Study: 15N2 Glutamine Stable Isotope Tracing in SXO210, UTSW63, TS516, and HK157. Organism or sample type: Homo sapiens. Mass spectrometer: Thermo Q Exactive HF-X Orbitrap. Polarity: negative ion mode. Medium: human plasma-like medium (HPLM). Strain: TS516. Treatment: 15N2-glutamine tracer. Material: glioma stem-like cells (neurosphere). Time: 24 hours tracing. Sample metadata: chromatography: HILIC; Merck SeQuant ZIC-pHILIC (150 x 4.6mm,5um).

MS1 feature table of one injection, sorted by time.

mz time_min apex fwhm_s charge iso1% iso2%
385.015 8.63 8.0e4 8 - - -
466.014 8.63 7.9e4 5 - - -
259.970 8.63 7.3e4 10 - - -
340.997 8.63 7.1e4 6 - - -
142.016 8.63 6.1e4 8 - - -
403.911 8.63 6.0e4 7 - - -
481.987 8.63 5.7e4 6 - - -
213.944 8.63 5.6e4 9 - - -
400.989 8.63 5.2e4 8 - - -
492.031 8.63 5.2e4 10 - - -
243.062 8.63 5.0e4 5 - - -
351.099 8.63 4.7e4 7 - - -
444.032 8.63 3.7e4 6 - - -
241.960 8.63 3.6e4 7 - - -
257.114 8.65 1.1e5 8 - - -
265.019 8.65 1.1e5 7 - - -
276.121 8.65 4.4e4 7 - - -
236.105 8.65 3.9e4 15 - - -
237.055 8.67 2.5e5 8 - - -
237.988 8.67 2.2e5 12 - - -
194.905 8.67 2.1e5 35 - - -
243.996 8.67 9.5e4 12 - - -
333.971 8.67 8.7e4 20 - - -
357.947 8.67 8.3e4 13 - - -
182.020 8.67 8.2e4 23 - - -
140.007 8.67 6.8e4 12 - - -
199.967 8.67 6.3e4 9 - - -
300.049 8.67 6.1e4 9 - - -
260.023 8.67 4.8e4 6 - - -
439.950 8.67 4.7e4 9 - - -
177.040 8.67 3.8e4 7 - - -
237.091 8.67 3.7e4 13 - - -
408.003 8.67 3.7e4 8 - - -
309.069 8.67 3.6e4 14 - - -
341.973 8.69 1.9e5 14 - - -
134.047 8.69 1.7e5 21 - - -
320.075 8.69 1.6e5 9 - - -
341.999 8.69 1.1e5 9 - - -
165.058 8.69 1.0e5 15 - - -
382.100 8.69 1.0e5 8 - - -
164.979 8.69 8.1e4 9 - - -
301.046 8.69 7.8e4 8 - - -
438.984 8.69 7.3e4 9 - - -
195.905 8.69 4.9e4 23 - - -
169.098 8.69 4.0e4 28 - - -
360.010 8.71 2.9e5 7 - - -
179.010 8.71 2.7e5 8 - - -
183.015 8.71 1.7e5 8 - - -
242.051 8.71 1.6e5 7 - - -
224.851 8.71 1.3e5 7 - - -
71.014 8.71 1.3e5 6 - - -
262.955 8.71 1.3e5 10 - - -
239.007 8.71 1.1e5 8 - - -
116.928 8.71 1.1e5 30 - - -
274.104 8.71 9.5e4 5 - - -
167.023 8.71 6.6e4 10 - - -
344.958 8.71 5.8e4 10 - - -
173.056 8.71 5.6e4 15 - - -
343.062 8.71 5.6e4 5 - - -
149.994 8.71 5.0e4 46 - - -
366.108 8.73 6.9e5 6 - - -
282.033 8.73 4.9e5 9 - - -
125.024 8.73 4.0e5 8 - - -
359.119 8.73 2.7e5 8 - - -
221.012 8.73 2.3e5 9 - - -
175.024 8.73 2.2e5 7 - - -
154.062 8.73 1.8e5 20 - - -
205.052 8.73 1.3e5 9 - - -
266.088 8.73 1.0e5 13 - - -
201.038 8.73 9.7e4 6 - - -
284.029 8.73 9.0e4 9 - - -
97.029 8.73 8.0e4 12 - - -
365.032 8.73 5.5e4 7 - - -
142.929 8.73 4.5e4 24 - - -
167.994 8.73 4.0e4 38 - - -
261.059 8.75 4.8e5 8 - - -
99.009 8.75 2.3e5 9 - - -
113.024 8.75 2.0e5 31 - - -
156.030 8.75 1.8e5 3 - - -
207.044 8.75 1.6e5 6 - - -
229.011 8.75 1.3e5 9 - - -
220.000 8.75 1.1e5 46 - - -
223.020 8.75 7.1e4 9 - - -
225.061 8.75 6.7e4 5 - - -
299.015 8.75 5.9e4 6 - - -
300.891 8.75 5.9e4 16 - - -
445.082 8.75 5.2e4 6 - - -
77.636 8.75 3.7e4 15 - - -
309.170 8.75 3.6e4 22 - - -
174.993 8.77 2.3e5 5 - - -
395.026 8.77 9.1e4 16 - - -
143.035 8.77 8.4e4 28 - - -
337.023 8.77 5.9e4 13 - - -
411.000 8.77 5.1e4 15 - - -
101.079 8.77 4.5e4 28 - - -
95.014 8.77 4.2e4 7 - - -
78.761 8.77 3.8e4 16 - - -
115.003 8.79 4.7e5 12 - - -
115.016 8.79 2.1e5 6 - - -
271.051 8.79 1.3e5 10 - - -
279.022 8.79 1.0e5 8 - - -
337.041 8.79 9.4e4 7 - - -
316.038 8.79 8.3e4 19 - - -
309.973 8.79 7.7e4 8 - - -
478.042 8.79 7.7e4 7 - - -
374.997 8.79 6.6e4 6 - - -
123.009 8.79 5.5e4 16 - - -
130.087 8.79 5.2e4 29 - - -
197.010 8.79 5.1e4 31 - - -
148.015 8.79 4.9e4 45 - - -
93.009 8.79 4.3e4 28 - - -
239.059 8.79 4.3e4 37 - - -
114.019 8.81 7.6e5 12 1 7 -
89.037 8.81 5.8e5 9 - - -
112.040 8.81 3.8e5 12 - - -
278.025 8.81 3.5e5 8 - - -
293.999 8.81 2.7e5 8 - - -
211.996 8.81 1.9e5 9 - - -
224.852 8.81 1.6e5 8 - - -
157.027 8.81 1.4e5 9 - - -
409.026 8.81 1.2e5 6 - - -
431.008 8.81 1.2e5 5 - - -
242.985 8.81 1.0e5 62 - - -
294.996 8.81 1.0e5 9 - - -
415.034 8.81 9.3e4 6 - - -
158.989 8.81 8.2e4 34 - - -
446.982 8.81 7.1e4 7 - - -
231.999 8.81 6.5e4 8 - - -
212.993 8.81 6.3e4 7 - - -
157.994 8.81 5.2e4 21 - - -
653.072 8.81 5.1e4 6 - - -
96.993 8.81 4.0e4 8 - - -
371.070 8.83 5.5e5 6 - - -
197.019 8.83 2.7e5 8 - - -
174.028 8.83 2.3e5 10 - - -
71.014 8.83 1.6e5 8 - - -
387.044 8.83 1.2e5 6 - - -
512.071 8.83 1.1e5 6 - - -
393.052 8.83 1.1e5 6 - - -
410.024 8.83 1.0e5 8 - - -
394.049 8.83 8.0e4 5 - - -
373.064 8.83 7.5e4 5 - - -
257.040 8.83 4.6e4 5 - - -
174.045 8.85 7.2e5 9 1 15 -
196.022 8.85 6.3e5 9 - - -
372.067 8.85 4.7e5 7 - - -
156.030 8.85 4.4e5 8 - - -
174.053 8.85 3.5e5 7 1 15 -
175.032 8.85 3.2e5 9 - - -
174.027 8.85 2.2e5 10 - - -
256.044 8.85 1.3e5 7 - - -
113.037 8.85 1.3e5 9 - - -
388.041 8.85 1.0e5 5 - - -
520.058 8.85 6.7e4 5 - - -
278.014 8.85 6.0e4 5 - - -
243.098 8.85 5.1e4 9 - - -
185.118 8.85 4.8e4 17 - - -
126.019 8.85 4.7e4 85 - - -
168.975 8.85 4.6e4 16 - - -
159.066 8.85 4.0e4 35 - - -
131.035 8.87 5.6e5 8 - - -
174.036 8.87 5.5e5 5 - - -
175.034 8.87 3.2e5 9 - - -
261.109 8.87 2.0e5 9 - - -
315.046 8.87 1.4e5 10 - - -
174.051 8.87 1.3e5 12 - - -
385.111 8.87 4.7e4 54 - - -
171.031 8.87 4.2e4 6 - - -
462.053 8.87 4.2e4 5 - - -
273.038 8.89 1.0e5 12 - - -
220.999 8.89 5.2e4 8 - - -
86.000 8.89 4.2e4 22 - - -
110.024 8.89 3.9e4 45 - - -
156.010 8.89 3.7e4 8 - - -
243.042 8.90 7.6e5 10 1 8 -
259.016 8.90 2.9e5 10 - - -
447.046 8.90 2.5e5 9 - - -
345.010 8.90 1.4e5 8 - - -
244.039 8.90 1.1e5 10 - - -
360.984 8.90 9.2e4 9 - - -
467.035 8.90 7.2e4 7 - - -
230.032 8.90 5.4e4 40 - - -
117.055 8.90 5.0e4 74 - - -
299.008 8.90 4.9e4 10 - - -
94.963 8.90 3.6e4 157 - - -
167.997 8.92 6.0e5 8 - - -
445.053 8.92 5.6e5 9 - - -
222.057 8.92 5.2e5 10 1 7 9
446.049 8.92 4.6e5 9 - - -
448.043 8.92 1.3e5 7 - - -
95.025 8.92 4.9e4 55 - - -
361.981 8.92 4.5e4 6 - - -
341.019 8.92 4.4e4 9 - - -
356.992 8.94 4.8e5 9 1 12 -
374.978 8.94 1.7e5 9 - - -
628.056 8.94 1.6e5 10 - - -
630.049 8.94 9.3e4 13 - - -
613.140 8.94 8.8e4 8 - - -
134.028 8.94 8.8e4 12 - - -
283.034 8.94 8.5e4 9 - - -
